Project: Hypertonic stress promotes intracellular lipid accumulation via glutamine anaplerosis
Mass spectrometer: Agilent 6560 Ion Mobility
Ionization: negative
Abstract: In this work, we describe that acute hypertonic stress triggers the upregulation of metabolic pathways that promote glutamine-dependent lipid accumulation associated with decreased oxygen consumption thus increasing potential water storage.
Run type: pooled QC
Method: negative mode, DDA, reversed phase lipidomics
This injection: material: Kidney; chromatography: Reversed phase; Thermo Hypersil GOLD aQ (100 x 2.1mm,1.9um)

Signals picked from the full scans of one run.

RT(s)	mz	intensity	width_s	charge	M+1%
731	1495.066	4.5e3	10	-	-
732	670.481	5.2e3	16	-	-
732	848.566	4.2e3	6	-	-
733	784.516	8.9e3	24	-	-
733	1601.085	1.1e4	10	1	96
733	822.563	1.0e4	9	-	-
734	1634.079	4.7e3	12	1	96
735	593.550	4.0e3	8	1	56
735	927.521	8.6e3	6	1	51
735	906.614	6.9e3	7	-	-
735	1555.094	4.4e3	16	1	95
736	1528.076	3.5e3	9	-	-
736	1641.093	1.1e4	5	1	100
736	820.543	8.9e3	13	-	-
736	1446.072	5.7e3	6	1	72
736	1668.112	6.7e3	6	-	-
737	894.547	9.6e3	7	-	-
737	1543.106	4.9e3	14	1	65
737	920.562	3.8e3	7	1	62
737	818.518	1.1e4	6	-	-
737	1565.064	1.0e4	5	1	105
738	855.584	1.0e4	10	-	-
738	691.511	4.9e3	6	-	-
738	1669.114	4.4e3	6	1	47
738	1667.108	7.0e3	6	-	-
738	1506.086	5.3e3	16	1	68
739	1634.132	7.6e3	6	1	102
739	635.545	3.9e3	6	1	56
740	705.515	5.6e3	7	1	46
740	1611.135	6.0e3	11	-	-
740	673.484	5.0e3	10	-	-
740	768.525	3.8e3	15	-	-
742	662.477	3.6e3	7	1	52
743	731.530	4.4e3	8	-	-
743	708.497	9.1e3	7	-	-
744	849.564	5.3e3	13	-	-
744	709.500	4.8e3	7	1	28
746	1391.058	7.5e3	6	1	90
747	722.616	6.7e3	7	-	-
747	953.536	5.2e3	8	-	-
748	1522.077	9.7e3	19	-	-
748	1575.056	3.8e3	5	1	106
748	1538.108	8.6e3	16	1	87
748	1651.079	6.0e3	6	1	92
749	850.622	4.0e3	5	-	-
749	723.621	3.9e3	9	-	-
749	1520.274	3.8e3	6	1	100
749	954.540	3.7e3	6	1	37
749	1502.146	5.4e3	8	1	89
749	832.560	3.9e3	7	1	52
750	1601.066	4.7e3	7	1	102
750	1484.151	9.9e3	5	-	-
750	698.557	7.9e3	6	1	49
750	1417.074	5.9e3	7	1	93
750	1512.050	4.8e3	3	1	113
750	1583.055	3.8e3	7	1	117
751	1584.117	4.0e3	2	-	-
751	912.628	4.6e3	6	-	-
751	1517.188	3.6e3	11	-	-
752	1567.084	8.9e3	9	-	-
752	1476.103	6.4e3	9	1	70
752	675.535	5.8e3	6	-	-
752	1569.093	4.6e3	6	1	48
752	865.566	4.3e3	9	-	-
753	814.503	6.0e3	8	-	-
753	1609.069	7.3e3	7	-	-
753	1462.027	7.1e3	6	1	90
753	1520.051	5.3e3	6	-	-
753	1475.084	4.3e3	15	-	-
754	824.579	7.6e3	12	-	-
754	721.502	5.5e3	8	-	-
755	1271.014	8.9e3	4	1	81
755	1521.053	7.5e3	7	-	-
755	797.534	7.4e3	7	-	-
755	806.573	7.1e3	25	-	-
755	798.557	6.3e3	14	-	-
755	585.485	3.9e3	5	-	-
755	929.537	3.7e3	18	-	-
755	1584.116	3.7e3	11	-	-
755	1610.077	8.7e3	9	-	-
755	1420.038	5.7e3	17	1	88
756	522.489	6.5e3	6	1	36
756	815.506	4.8e3	12	-	-
756	1612.084	3.5e3	5	-	-
757	1636.088	5.5e3	15	-	-
758	1611.086	6.4e3	13	-	-
758	678.555	5.8e3	7	1	33
758	649.557	4.2e3	7	-	-
758	794.535	8.5e3	11	1	51
758	1621.135	1.0e4	15	-	-
758	785.547	8.4e3	9	-	-
758	1556.107	4.4e3	14	-	-
759	661.557	6.4e3	15	1	52
759	1565.118	6.9e3	17	1	95
760	1523.080	9.0e3	21	-	-
760	1646.128	6.2e3	22	1	65
760	1464.041	6.2e3	13	-	-
760	841.579	6.1e3	14	-	-
760	816.516	5.9e3	8	-	-
760	1622.143	5.6e3	15	1	45
762	313.078	7.7e3	7	-	-
762	1492.066	5.9e3	10	1	79
762	239.059	9.7e3	7	-	-
762	1557.111	6.9e3	11	1	110
762	1524.083	6.7e3	11	-	-
762	1454.063	6.0e3	18	1	91
762	782.528	5.4e3	5	1	52
762	1500.087	4.4e3	10	-	-
762	841.522	3.9e3	8	-	-
763	1518.081	1.0e4	9	-	-
763	726.510	6.6e3	8	-	-
763	782.498	6.5e3	10	-	-
763	876.564	3.8e3	9	-	-
763	1549.095	4.7e3	11	1	63
763	842.530	3.6e3	8	1	46
764	1612.126	5.1e3	16	1	95
764	1525.089	4.8e3	22	-	-
764	1545.104	7.6e3	8	-	-
764	594.510	4.1e3	8	1	52
764	473.282	4.0e3	15	-	-
764	745.519	3.6e3	3	-	-
764	783.500	3.6e3	10	-	-
764	896.565	7.6e3	11	-	-
764	732.516	7.3e3	7	1	53
764	745.557	3.7e3	3	-	-
764	900.571	3.7e3	11	-	-
765	1519.082	9.4e3	8	1	53
765	770.535	8.4e3	8	-	-
765	612.520	5.3e3	9	-	-
765	832.588	3.5e3	10	-	-
766	897.582	9.6e3	7	1	51
766	1546.104	4.7e3	9	-	-
766	1578.097	3.9e3	19	1	94
766	1544.101	9.0e3	7	-	-
766	1570.124	7.8e3	7	1	66
766	899.567	6.8e3	21	-	-
766	665.552	4.6e3	6	-	-
766	824.558	4.0e3	4	-	-
766	1603.102	3.9e3	22	1	81
766	771.537	4.1e3	8	-	-
767	1526.090	5.2e3	5	-	-
767	1552.094	4.8e3	8	1	98
768	758.527	5.4e3	7	-	-
768	367.358	4.8e3	6	-	-
768	1539.142	7.7e3	10	1	116
768	665.607	3.9e3	9	-	-
769	1489.083	6.3e3	9	-	-
770	1488.081	6.0e3	8	-	-
770	1554.197	5.5e3	7	-	-
771	1527.141	8.4e3	11	-	-
771	1428.096	3.7e3	9	1	51
772	1484.036	6.0e3	8	1	87
772	1487.131	5.0e3	8	1	85
772	1528.135	8.6e3	19	-	-
772	1510.054	5.7e3	12	-	-
772	1427.097	4.2e3	13	-	-
773	1469.081	8.7e3	7	-	-
773	833.577	4.2e3	8	1	54
774	1511.057	5.5e3	12	-	-
774	1462.154	8.2e3	6	1	83
774	1438.059	5.9e3	8	1	93
774	763.542	5.1e3	3	-	-
774	1433.071	5.5e3	6	1	97
775	795.589	5.2e3	11	-	-
775	1495.109	7.5e3	17	-	-
775	1642.174	6.0e3	10	1	45
775	816.517	5.6e3	10	-	-
776	1611.085	1.1e4	9	1	105
776	708.545	6.8e3	7	-	-
776	1465.074	5.2e3	14	-	-
776	1637.102	4.6e3	10	1	105
777	1585.072	7.4e3	6	1	106
777	1396.016	4.8e3	6	1	84
777	1631.186	4.5e3	4	-	-
777	1526.097	4.2e3	8	-	-
777	1512.074	3.8e3	20	-	-
777	664.575	9.5e3	6	-	-
778	1422.032	4.7e3	7	1	94
778	1568.163	4.3e3	7	1	139
778	1425.093	9.1e3	7	1	80
778	1500.090	8.6e3	14	-	-
778	1490.092	1.1e4	8	1	91
778	904.606	9.3e3	9	1	59
778	1597.157	5.9e3	12	-	-
778	1456.083	4.0e3	5	-	-
779	1655.143	8.9e3	7	1	102
779	1610.166	3.5e3	9	1	105
779	1570.151	7.6e3	12	1	91
779	1584.151	7.4e3	9	1	99
780	1629.129	8.1e3	7	1	100
780	1613.102	7.1e3	11	-	-
780	1559.133	6.7e3	10	-	-
780	1587.105	5.5e3	9	-	-
780	929.536	3.8e3	8	1	64
780	1608.181	7.6e3	10	1	51
780	1634.184	4.4e3	9	1	46
780	730.533	3.8e3	20	-	-
780	591.572	9.4e3	26	-	-
780	906.588	5.7e3	9	1	56
780	1424.046	5.5e3	10	-	-
